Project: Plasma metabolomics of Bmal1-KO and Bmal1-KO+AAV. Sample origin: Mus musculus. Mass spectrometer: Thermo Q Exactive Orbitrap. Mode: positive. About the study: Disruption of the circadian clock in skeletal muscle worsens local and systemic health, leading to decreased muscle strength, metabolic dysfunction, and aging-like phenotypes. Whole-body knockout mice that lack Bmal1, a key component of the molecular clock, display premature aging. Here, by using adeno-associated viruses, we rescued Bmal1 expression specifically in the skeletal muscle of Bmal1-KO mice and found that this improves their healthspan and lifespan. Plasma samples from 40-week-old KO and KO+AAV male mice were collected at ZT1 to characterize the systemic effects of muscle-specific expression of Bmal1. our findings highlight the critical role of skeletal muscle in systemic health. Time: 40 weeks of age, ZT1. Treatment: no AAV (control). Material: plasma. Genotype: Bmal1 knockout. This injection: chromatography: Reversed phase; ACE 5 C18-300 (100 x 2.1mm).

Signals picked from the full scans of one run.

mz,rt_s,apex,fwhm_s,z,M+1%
246.169,490,1.1e6,2,1,12
176.037,491,6.1e6,2,1,6
224.040,491,2.0e6,2,1,7
134.027,491,1.6e6,2,1,4
261.086,497,1.1e6,2,1,15
246.169,497,1.4e7,2,1,13
217.097,497,4.0e6,2,1,16
220.115,497,3.1e6,2,1,15
174.112,506,2.7e6,3,1,8
128.107,506,9.9e5,2,1,7
194.081,508,4.0e6,2,1,11
184.096,510,1.0e6,3,1,10
186.112,511,2.9e6,3,1,10
174.112,515,1.8e6,3,1,9
140.068,518,1.4e6,111,-,-
174.112,522,8.4e6,2,1,8
134.045,522,1.1e7,2,1,4
256.078,522,1.5e6,2,1,10
116.034,522,1.2e6,2,1,4
178.034,522,1.1e6,2,1,6
208.096,538,1.8e6,2,1,12
163.132,538,3.2e6,3,1,9
185.114,538,1.5e6,3,1,8
111.020,547,1.3e6,1,-,-
260.185,548,4.3e6,2,1,14
110.020,554,2.2e6,1,-,-
98.512,554,1.8e6,1,-,-
208.096,554,4.5e6,3,1,12
247.107,562,1.1e6,2,1,14
171.101,564,1.1e6,3,1,9
206.081,565,4.9e6,3,1,12
171.149,571,2.4e6,3,1,9
131.049,573,3.0e6,3,1,10
206.081,573,1.9e6,3,1,13
614.345,576,1.0e6,3,2,69
146.060,595,5.0e6,3,1,10
176.070,602,1.6e6,3,1,11
94.045,602,1.3e6,192,-,-
182.081,611,1.3e8,3,1,10
165.054,611,2.0e7,3,1,10
304.114,611,1.2e7,2,1,15
136.075,611,1.0e7,3,1,8
180.065,611,6.1e6,3,1,9
226.070,611,5.1e6,3,1,10
123.044,611,2.6e6,3,1,8
119.049,611,2.3e6,3,1,7
320.088,611,1.2e6,2,1,15
147.044,611,1.2e6,2,1,11
190.086,643,1.2e6,3,1,13
347.221,648,3.9e6,3,1,23
140.068,648,1.6e6,80,1,5
246.242,657,3.2e6,3,1,15
130.086,664,1.2e7,3,1,6
132.102,664,5.6e6,3,1,6
176.091,664,1.7e6,3,1,7
163.111,678,3.6e6,3,1,12
158.154,690,5.7e6,3,1,10
83.061,694,4.4e6,6,-,-
165.542,694,1.4e6,4,-,-
575.232,694,3.2e6,2,1,31
166.086,695,3.3e8,3,1,10
120.081,695,8.1e7,3,1,8
164.070,695,1.4e7,3,1,10
288.120,695,1.3e7,2,1,15
210.075,695,9.7e6,3,1,11
149.059,695,3.2e6,3,1,11
131.049,695,1.8e6,3,1,10
103.054,695,1.7e6,3,-,-
167.083,695,1.2e6,2,-,-
145.028,695,1.0e6,4,-,-
232.057,695,1.0e6,2,-,-
310.101,695,1.4e6,3,-,-
118.065,695,1.1e6,3,-,-
146.060,695,2.1e6,3,1,10
614.243,695,1.5e6,2,1,39
343.104,695,1.3e6,3,1,17
205.097,696,6.0e7,3,1,12
188.070,696,2.9e7,3,1,12
327.130,696,1.4e7,3,1,18
159.091,696,4.5e6,3,1,11
231.076,696,2.6e6,3,1,12
249.086,696,5.2e7,3,1,13
305.148,696,5.3e6,2,1,19
130.065,696,1.9e6,3,1,11
90.526,699,1.5e6,81,-,-
306.263,708,1.8e6,3,1,16
102.034,708,3.6e6,84,-,-
94.045,708,1.2e6,91,-,-
274.273,727,1.6e7,3,1,18
230.247,730,1.3e6,3,1,15
153.127,740,1.1e6,4,1,10
171.138,740,1.5e6,4,1,12
361.273,750,1.7e6,3,1,24
140.068,752,1.4e6,78,1,5
380.255,752,1.0e6,3,1,20
393.285,760,1.1e7,3,1,24
376.258,760,5.4e6,3,1,23
398.240,760,1.3e6,3,1,22
468.307,762,4.4e6,3,1,25
235.132,764,1.1e6,6,1,16
